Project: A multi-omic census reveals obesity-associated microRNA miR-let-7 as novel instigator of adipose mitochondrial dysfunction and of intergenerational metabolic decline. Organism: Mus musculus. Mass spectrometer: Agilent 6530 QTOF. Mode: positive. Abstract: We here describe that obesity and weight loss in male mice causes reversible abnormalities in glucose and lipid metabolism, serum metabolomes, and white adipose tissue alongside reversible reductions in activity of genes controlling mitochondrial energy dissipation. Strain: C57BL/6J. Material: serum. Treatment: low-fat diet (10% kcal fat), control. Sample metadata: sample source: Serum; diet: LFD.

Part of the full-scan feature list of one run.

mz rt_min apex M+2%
442.301 6.17 1.1e3 -
407.214 6.17 7.4e2 -
121.138 6.18 1.8e3 -
121.169 6.18 9.1e2 -
457.278 6.18 8.6e2 -
272.185 6.19 1.6e3 -
104.107 6.19 7.5e2 -
140.068 6.20 2.3e3 -
271.168 6.20 7.7e2 -
357.281 6.21 2.3e3 -
409.227 6.21 1.6e3 -
121.174 6.21 9.3e2 -
214.089 6.21 8.6e2 -
167.108 6.21 8.5e2 -
90.507 6.21 8.0e2 -
235.167 6.21 7.5e2 -
261.147 6.23 1.8e3 -
276.159 6.23 1.5e3 -
182.983 6.23 1.1e3 -
479.226 6.24 1.9e3 -
157.122 6.25 1.6e3 -
288.097 6.26 3.8e3 -
176.071 6.26 2.0e3 -
261.149 6.26 3.2e3 -
241.181 6.26 1.4e3 -
482.211 6.26 7.4e2 -
237.185 6.27 2.4e3 -
219.136 6.28 2.2e3 -
197.155 6.28 2.1e3 -
367.214 6.28 9.0e2 -
294.173 6.28 7.6e2 -
265.178 6.28 7.2e2 -
391.209 6.29 2.0e3 -
330.334 6.29 9.7e2 -
457.268 6.29 8.6e2 -
345.225 6.29 7.0e2 -
195.175 6.29 1.8e3 -
262.145 6.30 1.8e3 -
278.182 6.30 1.3e3 -
340.360 6.30 1.2e3 -
